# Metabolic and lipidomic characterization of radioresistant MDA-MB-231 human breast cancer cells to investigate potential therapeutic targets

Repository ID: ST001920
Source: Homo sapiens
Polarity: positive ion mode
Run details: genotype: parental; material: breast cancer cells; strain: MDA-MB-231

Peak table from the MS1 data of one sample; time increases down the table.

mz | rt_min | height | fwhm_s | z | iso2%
1057.3 | 1.16 | 1.7e4 | 3 | - | -
480.7 | 1.16 | 1.7e4 | 4 | - | -
1130.1 | 1.16 | 1.6e4 | 1 | - | -
814.9 | 1.16 | 2.6e4 | 3 | - | -
721.6 | 1.16 | 2.5e4 | 5 | - | -
641.4 | 1.16 | 1.8e4 | 3 | - | -
626.3 | 1.16 | 1.8e4 | 6 | - | -
612.8 | 1.16 | 1.8e4 | 10 | - | -
794.2 | 1.16 | 1.7e4 | 2 | - | -
895.4 | 1.17 | 2.3e4 | 4 | - | -
704.9 | 1.17 | 1.9e4 | 1 | - | -
565.1 | 1.17 | 1.8e4 | 4 | - | -
821.6 | 1.17 | 1.8e4 | 4 | - | -
537.3 | 1.17 | 1.7e4 | 2 | - | -
775.0 | 1.17 | 2.5e4 | 5 | - | -
809.5 | 1.17 | 2.3e4 | 9 | - | -
591.5 | 1.17 | 1.6e4 | 2 | - | -
944.2 | 1.17 | 1.6e4 | 2 | - | -
800.3 | 1.17 | 3.5e4 | 1 | - | -
579.0 | 1.17 | 3.4e4 | 1 | - | -
1014.3 | 1.17 | 2.8e4 | 4 | - | -
798.4 | 1.17 | 2.2e4 | 4 | - | -
985.6 | 1.17 | 2.2e4 | 2 | - | -
825.8 | 1.17 | 1.8e4 | 8 | - | -
532.2 | 1.17 | 3.2e4 | 5 | - | -
1033.0 | 1.17 | 1.8e4 | 6 | - | -
762.3 | 1.18 | 3.1e4 | 5 | - | -
704.5 | 1.18 | 2.6e4 | 4 | 1 | -
768.7 | 1.18 | 2.1e4 | 1 | - | -
609.6 | 1.18 | 1.9e4 | 1 | - | -
769.4 | 1.18 | 1.9e4 | 5 | - | -
813.1 | 1.18 | 1.7e4 | 9 | - | -
774.6 | 1.18 | 2.2e4 | 4 | - | -
795.7 | 1.18 | 2.1e4 | 8 | - | -
748.4 | 1.18 | 2.1e4 | 7 | - | -
1039.3 | 1.18 | 2.0e4 | 7 | 1 | -
983.4 | 1.18 | 1.7e4 | 2 | - | -
703.7 | 1.18 | 2.7e4 | 2 | - | -
823.0 | 1.18 | 2.2e4 | 15 | - | -
734.9 | 1.18 | 2.2e4 | 1 | - | -
684.0 | 1.18 | 2.2e4 | 4 | - | -
775.2 | 1.18 | 1.9e4 | 2 | - | -
817.1 | 1.18 | 3.2e4 | 6 | - | -
585.4 | 1.18 | 2.3e4 | 8 | - | -
1040.7 | 1.18 | 2.1e4 | 9 | - | -
624.3 | 1.18 | 1.9e4 | 1 | - | -
776.2 | 1.18 | 1.8e4 | 15 | - | -
597.0 | 1.18 | 1.7e4 | 4 | - | -
752.4 | 1.18 | 1.6e4 | 2 | - | -
818.0 | 1.19 | 2.8e4 | 6 | - | -
783.6 | 1.19 | 2.4e4 | 8 | - | -
820.9 | 1.19 | 2.0e4 | 2 | - | -
823.2 | 1.19 | 2.0e4 | 6 | - | -
824.8 | 1.19 | 2.0e4 | 28 | - | -
773.7 | 1.19 | 1.9e4 | 1 | - | -
531.9 | 1.19 | 2.9e4 | 1 | - | -
815.6 | 1.19 | 2.1e4 | 4 | - | -
577.5 | 1.19 | 2.1e4 | 1 | - | -
794.5 | 1.19 | 1.9e4 | 12 | - | -
792.4 | 1.19 | 1.9e4 | 5 | - | -
720.0 | 1.19 | 1.8e4 | 1 | - | -
611.3 | 1.19 | 2.1e4 | 2 | - | -
718.7 | 1.19 | 2.0e4 | 2 | - | -
1015.2 | 1.19 | 1.8e4 | 8 | - | -
750.4 | 1.19 | 1.8e4 | 9 | - | -
537.2 | 1.19 | 1.8e4 | 5 | - | -
576.4 | 1.19 | 2.5e4 | 7 | - | -
810.5 | 1.19 | 2.3e4 | 9 | - | -
730.5 | 1.19 | 2.3e4 | 4 | - | -
806.3 | 1.19 | 2.0e4 | 6 | 1 | -
579.5 | 1.19 | 1.8e4 | 5 | - | -
1070.1 | 1.19 | 1.7e4 | 2 | - | -
839.1 | 1.19 | 1.7e4 | 2 | - | -
799.9 | 1.19 | 2.7e4 | 3 | - | -
747.5 | 1.19 | 2.1e4 | 5 | - | -
1035.0 | 1.19 | 2.0e4 | 4 | - | -
822.4 | 1.19 | 2.0e4 | 2 | - | -
1058.2 | 1.19 | 1.9e4 | 1 | - | -
836.3 | 1.19 | 1.8e4 | 1 | - | -
1155.7 | 1.19 | 1.7e4 | 4 | - | -
610.7 | 1.20 | 3.2e4 | 13 | - | -
733.7 | 1.20 | 3.1e4 | 2 | - | -
789.8 | 1.20 | 3.0e4 | 9 | - | -
758.1 | 1.20 | 2.5e4 | 2 | - | -
609.0 | 1.20 | 2.5e4 | 4 | - | -
960.2 | 1.20 | 2.0e4 | 1 | - | -
719.7 | 1.20 | 1.9e4 | 4 | - | -
763.3 | 1.20 | 1.9e4 | 1 | - | -
586.2 | 1.20 | 1.9e4 | 9 | - | -
744.5 | 1.20 | 1.8e4 | 5 | - | -
814.9 | 1.20 | 2.6e4 | 17 | - | -
896.9 | 1.20 | 2.1e4 | 9 | - | -
777.1 | 1.20 | 1.9e4 | 7 | - | -
813.7 | 1.20 | 1.7e4 | 3 | - | -
706.5 | 1.20 | 2.2e4 | 4 | - | -
796.2 | 1.20 | 2.7e4 | 12 | - | -
564.0 | 1.20 | 2.4e4 | 7 | - | -
1038.0 | 1.20 | 2.3e4 | 1 | 1 | -
814.5 | 1.20 | 2.1e4 | 9 | - | -
707.5 | 1.20 | 1.9e4 | 3 | - | -
1070.8 | 1.20 | 1.8e4 | 2 | 1 | -
826.5 | 1.20 | 1.8e4 | 9 | - | -
782.6 | 1.20 | 3.4e4 | 4 | - | -
1009.7 | 1.20 | 3.2e4 | 4 | - | -
578.2 | 1.20 | 2.4e4 | 2 | - | -
1008.8 | 1.20 | 2.4e4 | 6 | - | -
595.7 | 1.20 | 2.0e4 | 3 | - | -
1033.6 | 1.20 | 2.0e4 | 3 | - | -
687.3 | 1.20 | 1.8e4 | 10 | - | -
730.5 | 1.20 | 1.8e4 | 7 | - | -
504.6 | 1.20 | 1.8e4 | 4 | - | -
707.4 | 1.20 | 1.7e4 | 7 | - | -
1168.3 | 1.21 | 2.5e4 | 6 | - | -
758.2 | 1.21 | 2.4e4 | 1 | - | -
592.8 | 1.21 | 2.3e4 | 14 | - | -
1037.0 | 1.21 | 2.2e4 | 3 | - | -
794.6 | 1.21 | 2.2e4 | 8 | - | -
776.3 | 1.21 | 2.0e4 | 10 | - | -
1128.7 | 1.21 | 1.7e4 | 4 | - | -
894.5 | 1.21 | 1.7e4 | 2 | - | -
894.8 | 1.21 | 1.7e4 | 7 | - | -
766.5 | 1.21 | 2.4e4 | 2 | - | -
895.9 | 1.21 | 2.1e4 | 1 | - | -
1036.4 | 1.21 | 2.9e4 | 17 | - | -
772.6 | 1.21 | 1.9e4 | 4 | - | -
984.5 | 1.21 | 1.9e4 | 6 | - | -
783.9 | 1.21 | 1.8e4 | 2 | - | -
533.1 | 1.21 | 1.6e4 | 6 | - | -
944.3 | 1.21 | 1.6e4 | 4 | 1 | -
824.9 | 1.21 | 2.1e4 | 10 | 1 | -
578.9 | 1.21 | 3.2e4 | 1 | - | -
594.2 | 1.21 | 2.5e4 | 6 | - | -
1169.3 | 1.21 | 2.3e4 | 3 | - | -
683.9 | 1.21 | 2.0e4 | 4 | - | -
798.3 | 1.21 | 1.7e4 | 3 | - | -
895.1 | 1.22 | 2.5e4 | 2 | - | -
616.9 | 1.22 | 1.9e4 | 4 | - | -
537.2 | 1.22 | 1.7e4 | 7 | - | -
895.6 | 1.22 | 3.4e4 | 13 | - | -
626.8 | 1.22 | 2.2e4 | 5 | - | -
609.8 | 1.22 | 2.1e4 | 1 | - | -
590.7 | 1.22 | 2.0e4 | 5 | - | -
1008.5 | 1.22 | 1.9e4 | 5 | - | -
1040.3 | 1.22 | 1.7e4 | 7 | - | -
1010.0 | 1.22 | 2.4e4 | 1 | - | -
627.2 | 1.22 | 1.9e4 | 12 | - | -
1071.5 | 1.22 | 1.8e4 | 5 | 1 | -
1155.3 | 1.22 | 1.7e4 | 2 | - | -
762.2 | 1.22 | 2.8e4 | 6 | - | -
812.4 | 1.22 | 2.1e4 | 3 | 1 | -
677.1 | 1.22 | 1.8e4 | 2 | - | -
791.2 | 1.22 | 1.8e4 | 10 | - | -
770.6 | 1.22 | 1.8e4 | 3 | - | -
836.6 | 1.22 | 1.7e4 | 6 | - | -
508.7 | 1.22 | 3.2e4 | 2 | - | -
768.5 | 1.22 | 2.6e4 | 6 | - | -
718.5 | 1.22 | 2.5e4 | 7 | - | -
799.6 | 1.22 | 2.4e4 | 4 | - | -
686.0 | 1.22 | 2.0e4 | 6 | - | -
748.0 | 1.22 | 1.9e4 | 1 | - | -
565.0 | 1.22 | 1.7e4 | 5 | - | -
808.7 | 1.23 | 2.8e4 | 3 | - | -
610.4 | 1.23 | 2.7e4 | 5 | - | -
796.5 | 1.23 | 2.5e4 | 13 | - | -
986.4 | 1.23 | 2.2e4 | 6 | - | -
680.2 | 1.23 | 2.0e4 | 2 | - | -
806.6 | 1.23 | 1.9e4 | 8 | - | -
480.6 | 1.23 | 1.7e4 | 4 | - | -
800.0 | 1.23 | 3.0e4 | 5 | - | -
823.1 | 1.23 | 2.0e4 | 2 | - | -
986.1 | 1.23 | 2.8e4 | 4 | - | -
796.2 | 1.23 | 2.3e4 | 21 | - | -
1046.2 | 1.23 | 2.0e4 | 1 | - | -
580.5 | 1.23 | 1.8e4 | 1 | - | -
704.6 | 1.23 | 2.7e4 | 3 | - | -
985.4 | 1.23 | 2.3e4 | 6 | - | -
896.2 | 1.23 | 2.1e4 | 2 | - | -
687.1 | 1.23 | 2.1e4 | 9 | - | -
805.0 | 1.23 | 3.0e4 | 10 | - | -
792.5 | 1.23 | 1.9e4 | 2 | - | -
1039.4 | 1.23 | 1.7e4 | 3 | - | -
1070.0 | 1.23 | 1.7e4 | 2 | - | -
801.6 | 1.24 | 3.3e4 | 3 | - | -
832.6 | 1.24 | 2.2e4 | 11 | - | -
612.8 | 1.24 | 1.9e4 | 11 | - | -
818.3 | 1.24 | 3.2e4 | 1 | - | -
816.6 | 1.24 | 2.7e4 | 7 | - | -
532.5 | 1.24 | 1.9e4 | 2 | - | -
719.3 | 1.24 | 1.7e4 | 4 | - | -
607.2 | 1.24 | 1.7e4 | 3 | - | -
594.9 | 1.24 | 3.4e4 | 7 | 1 | -
1014.2 | 1.24 | 3.2e4 | 9 | - | -
808.5 | 1.24 | 2.5e4 | 4 | - | -
774.5 | 1.24 | 2.2e4 | 4 | - | -
825.4 | 1.24 | 1.7e4 | 10 | - | -
1042.4 | 1.24 | 2.3e4 | 2 | - | -
680.1 | 1.24 | 2.2e4 | 2 | - | -
836.1 | 1.24 | 2.0e4 | 3 | - | -
821.4 | 1.24 | 2.0e4 | 4 | - | -
744.6 | 1.24 | 1.8e4 | 1 | - | -
806.2 | 1.24 | 2.3e4 | 8 | - | -
719.5 | 1.24 | 1.9e4 | 1 | - | -
537.5 | 1.24 | 1.7e4 | 2 | - | -
1072.2 | 1.24 | 1.7e4 | 3 | - | -
775.5 | 1.25 | 2.2e4 | 3 | - | -
756.7 | 1.25 | 1.9e4 | 2 | - | -
1169.5 | 1.25 | 1.7e4 | 14 | - | -
784.2 | 1.25 | 3.1e4 | 3 | - | -
721.4 | 1.25 | 3.0e4 | 3 | - | -
562.7 | 1.25 | 2.6e4 | 2 | - | -
1168.2 | 1.25 | 2.3e4 | 5 | - | -
612.9 | 1.25 | 2.0e4 | 8 | - | -
759.9 | 1.25 | 3.1e4 | 1 | - | -
810.5 | 1.25 | 2.5e4 | 8 | - | -
758.1 | 1.25 | 2.3e4 | 3 | - | -
593.9 | 1.25 | 2.2e4 | 5 | - | -
808.1 | 1.25 | 2.2e4 | 5 | - | -
1008.7 | 1.25 | 2.1e4 | 5 | - | -
522.5 | 1.25 | 1.8e4 | 12 | - | -
782.3 | 1.25 | 1.8e4 | 1 | - | -
944.9 | 1.25 | 1.7e4 | 2 | - | -
1042.0 | 1.25 | 1.7e4 | 2 | - | -
894.6 | 1.25 | 2.1e4 | 3 | - | -
608.5 | 1.25 | 2.0e4 | 3 | - | -
1043.8 | 1.25 | 1.9e4 | 4 | - | -
820.5 | 1.26 | 3.3e4 | 11 | 1 | -
720.7 | 1.26 | 3.3e4 | 1 | - | -
504.6 | 1.26 | 2.1e4 | 4 | - | -
773.8 | 1.26 | 1.8e4 | 1 | - | -
641.1 | 1.26 | 1.8e4 | 3 | - | -
791.2 | 1.26 | 2.1e4 | 16 | - | -
792.4 | 1.26 | 2.1e4 | 6 | - | -
824.2 | 1.26 | 2.1e4 | 6 | 1 | -
1041.4 | 1.26 | 1.9e4 | 11 | - | -
833.6 | 1.26 | 1.8e4 | 5 | - | -
640.4 | 1.26 | 1.8e4 | 1 | - | -
805.3 | 1.26 | 2.9e4 | 5 | - | -
768.5 | 1.26 | 2.7e4 | 8 | 1 | -
748.6 | 1.26 | 1.9e4 | 5 | 1 | -
1019.8 | 1.26 | 1.8e4 | 1 | - | -
615.1 | 1.26 | 1.7e4 | 7 | - | -
782.7 | 1.26 | 3.2e4 | 2 | - | -
1060.1 | 1.26 | 1.6e4 | 2 | - | -
1033.6 | 1.26 | 2.0e4 | 4 | - | -
685.1 | 1.26 | 1.9e4 | 4 | - | -
826.1 | 1.27 | 2.0e4 | 7 | - | -
565.1 | 1.27 | 1.8e4 | 4 | - | -
791.9 | 1.27 | 1.8e4 | 4 | - | -
596.2 | 1.27 | 1.7e4 | 1 | 1 | -
792.2 | 1.27 | 2.0e4 | 1 | - | -
776.5 | 1.27 | 1.9e4 | 10 | 1 | -
1170.4 | 1.27 | 1.9e4 | 6 | - | -
614.9 | 1.27 | 1.8e4 | 2 | - | -
1045.6 | 1.27 | 1.7e4 | 2 | - | -
676.0 | 1.27 | 1.7e4 | 3 | - | -
642.2 | 1.27 | 1.7e4 | 4 | - | -
641.1 | 1.27 | 1.6e4 | 5 | - | -
610.7 | 1.27 | 2.9e4 | 18 | - | -
1037.7 | 1.27 | 2.3e4 | 3 | - | -
579.0 | 1.27 | 3.4e4 | 8 | - | -
508.8 | 1.27 | 2.6e4 | 1 | - | -
795.9 | 1.27 | 2.0e4 | 2 | - | -
763.4 | 1.27 | 1.9e4 | 17 | 1 | -
703.2 | 1.27 | 1.9e4 | 8 | - | -
812.5 | 1.27 | 1.9e4 | 9 | - | -
522.8 | 1.27 | 1.7e4 | 4 | - | -
626.6 | 1.27 | 1.7e4 | 4 | - | -
748.5 | 1.27 | 2.5e4 | 4 | - | -
796.7 | 1.27 | 2.4e4 | 7 | - | -
1033.3 | 1.27 | 1.8e4 | 10 | - | -
734.6 | 1.28 | 3.3e4 | 3 | 1 | -
895.9 | 1.28 | 3.0e4 | 4 | - | -
833.0 | 1.28 | 2.6e4 | 11 | - | -
790.5 | 1.28 | 2.4e4 | 11 | - | -
1032.9 | 1.28 | 2.3e4 | 11 | - | -
703.5 | 1.28 | 2.2e4 | 14 | - | -
811.5 | 1.28 | 2.2e4 | 12 | - | -
706.5 | 1.28 | 2.5e4 | 7 | - | -
770.4 | 1.28 | 2.1e4 | 5 | 1 | -
824.8 | 1.28 | 2.1e4 | 7 | - | -
805.2 | 1.28 | 2.0e4 | 2 | - | -
943.9 | 1.28 | 1.7e4 | 12 | - | -
585.1 | 1.28 | 2.6e4 | 9 | - | -
1043.8 | 1.28 | 1.7e4 | 3 | - | -
627.5 | 1.28 | 1.7e4 | 5 | - | -
626.1 | 1.28 | 1.7e4 | 4 | - | -
1168.8 | 1.28 | 1.7e4 | 10 | - | -
835.1 | 1.28 | 1.6e4 | 2 | - | -
832.0 | 1.28 | 1.9e4 | 5 | - | -
532.2 | 1.28 | 3.2e4 | 6 | - | -
610.8 | 1.28 | 3.1e4 | 2 | - | -
684.2 | 1.28 | 1.8e4 | 5 | - | -
584.6 | 1.28 | 1.7e4 | 3 | - | -
782.9 | 1.29 | 2.6e4 | 3 | - | -
577.7 | 1.29 | 2.5e4 | 7 | - | -
577.3 | 1.29 | 2.2e4 | 6 | - | -
1037.2 | 1.29 | 2.2e4 | 6 | - | -
679.9 | 1.29 | 1.9e4 | 10 | 1 | -
504.6 | 1.29 | 1.7e4 | 3 | - | -
562.4 | 1.29 | 1.7e4 | 3 | - | -
535.0 | 1.29 | 1.6e4 | 4 | - | -
810.5 | 1.29 | 2.8e4 | 7 | - | -
985.0 | 1.29 | 2.3e4 | 4 | - | -
895.1 | 1.29 | 2.3e4 | 7 | - | -
611.7 | 1.29 | 2.1e4 | 4 | - | -
608.3 | 1.29 | 2.1e4 | 7 | - | -
598.5 | 1.29 | 2.0e4 | 9 | - | -
612.2 | 1.29 | 2.0e4 | 9 | - | -
683.9 | 1.29 | 2.0e4 | 4 | - | -
533.2 | 1.29 | 1.9e4 | 6 | - | -
792.6 | 1.29 | 1.8e4 | 4 | - | -
773.2 | 1.29 | 1.7e4 | 3 | - | -
780.5 | 1.29 | 1.7e4 | 6 | - | -
1010.2 | 1.29 | 3.4e4 | 1 | - | -
578.2 | 1.29 | 3.2e4 | 5 | - | -
594.5 | 1.29 | 3.0e4 | 0 | - | -
784.2 | 1.29 | 2.8e4 | 1 | - | -
508.6 | 1.29 | 2.6e4 | 5 | - | -
985.1 | 1.29 | 2.3e4 | 10 | - | -
563.7 | 1.29 | 2.1e4 | 1 | - | -
795.6 | 1.29 | 2.1e4 | 5 | - | -
822.7 | 1.29 | 2.0e4 | 12 | - | -
577.4 | 1.29 | 1.9e4 | 6 | - | -
744.5 | 1.29 | 1.9e4 | 7 | - | -
627.2 | 1.29 | 1.8e4 | 2 | - | -
815.9 | 1.29 | 1.7e4 | 2 | - | -
537.1 | 1.29 | 1.9e4 | 7 | - | -
707.7 | 1.29 | 1.9e4 | 10 | - | -
1040.5 | 1.29 | 1.9e4 | 6 | - | -
1033.3 | 1.29 | 1.9e4 | 4 | - | -
811.5 | 1.29 | 2.3e4 | 3 | - | -
1034.3 | 1.29 | 2.3e4 | 2 | 1 | -
754.6 | 1.29 | 1.9e4 | 5 | - | -
1072.5 | 1.29 | 1.8e4 | 2 | - | -
1014.4 | 1.30 | 3.6e4 | 4 | - | -
985.6 | 1.30 | 1.8e4 | 1 | - | -
907.5 | 1.30 | 1.8e4 | 2 | - | -
668.1 | 1.30 | 1.6e4 | 12 | - | -
1036.8 | 1.30 | 3.1e4 | 6 | - | -
576.6 | 1.30 | 2.7e4 | 6 | - | -
790.7 | 1.30 | 1.9e4 | 2 | - | -
811.5 | 1.30 | 2.3e4 | 12 | - | -
719.6 | 1.30 | 2.0e4 | 4 | - | -
600.6 | 1.30 | 1.8e4 | 7 | - | -
1033.8 | 1.30 | 1.8e4 | 5 | - | -
776.8 | 1.30 | 1.8e4 | 3 | - | -
1055.7 | 1.30 | 1.7e4 | 1 | - | -
580.0 | 1.30 | 1.7e4 | 4 | - | -
592.7 | 1.30 | 2.6e4 | 4 | - | -
782.2 | 1.30 | 2.2e4 | 4 | - | -
774.1 | 1.30 | 2.0e4 | 2 | - | -
748.5 | 1.30 | 2.0e4 | 3 | 1 | -
789.6 | 1.30 | 3.5e4 | 2 | - | -
772.5 | 1.30 | 2.2e4 | 5 | - | -
816.8 | 1.30 | 2.1e4 | 1 | - | -
1054.0 | 1.30 | 2.1e4 | 1 | - | -
537.3 | 1.30 | 2.1e4 | 3 | - | -
668.8 | 1.30 | 1.9e4 | 1 | - | -
606.8 | 1.30 | 1.9e4 | 5 | 1 | -
616.4 | 1.30 | 1.9e4 | 1 | - | -
1168.4 | 1.30 | 1.8e4 | 3 | - | -
1019.8 | 1.30 | 1.7e4 | 1 | - | -
1039.6 | 1.30 | 1.6e4 | 1 | - | -
625.2 | 1.30 | 1.6e4 | 5 | - | -
774.6 | 1.31 | 2.8e4 | 2 | - | -
1168.4 | 1.31 | 2.5e4 | 1 | - | -
1044.2 | 1.31 | 2.1e4 | 4 | - | -
1041.3 | 1.31 | 1.9e4 | 1 | - | -
776.4 | 1.31 | 1.8e4 | 4 | - | -
945.0 | 1.31 | 1.8e4 | 7 | - | -
830.6 | 1.31 | 1.7e4 | 7 | - | -
684.0 | 1.31 | 2.2e4 | 7 | - | -
599.8 | 1.31 | 1.8e4 | 7 | - | -
579.1 | 1.31 | 2.7e4 | 5 | - | -
703.5 | 1.31 | 2.4e4 | 7 | - | -
809.9 | 1.31 | 1.8e4 | 4 | - | -
734.3 | 1.31 | 2.7e4 | 3 | - | -
780.5 | 1.31 | 1.9e4 | 5 | 1 | -
596.1 | 1.31 | 1.9e4 | 5 | - | -
983.3 | 1.31 | 1.9e4 | 3 | - | -
561.3 | 1.31 | 1.9e4 | 3 | - | -
822.1 | 1.31 | 1.8e4 | 2 | - | -
791.4 | 1.31 | 1.7e4 | 1 | - | -
822.5 | 1.31 | 1.6e4 | 3 | - | -
895.9 | 1.31 | 3.1e4 | 6 | 1 | -
704.5 | 1.31 | 2.7e4 | 7 | - | -
719.4 | 1.31 | 2.1e4 | 4 | - | -
592.7 | 1.31 | 2.1e4 | 4 | - | -
834.4 | 1.31 | 2.0e4 | 13 | - | -
685.4 | 1.31 | 1.9e4 | 1 | - | -
686.1 | 1.31 | 1.8e4 | 4 | - | -
812.8 | 1.31 | 1.8e4 | 4 | - | -
1058.0 | 1.31 | 1.7e4 | 2 | - | -
1089.6 | 1.31 | 1.7e4 | 1 | - | -
814.3 | 1.32 | 2.4e4 | 11 | - | -
1030.9 | 1.32 | 2.3e4 | 1 | - | -
679.9 | 1.32 | 2.2e4 | 10 | - | -
813.5 | 1.32 | 2.1e4 | 12 | - | -
686.2 | 1.32 | 2.0e4 | 2 | - | -
1034.4 | 1.32 | 2.0e4 | 6 | - | -
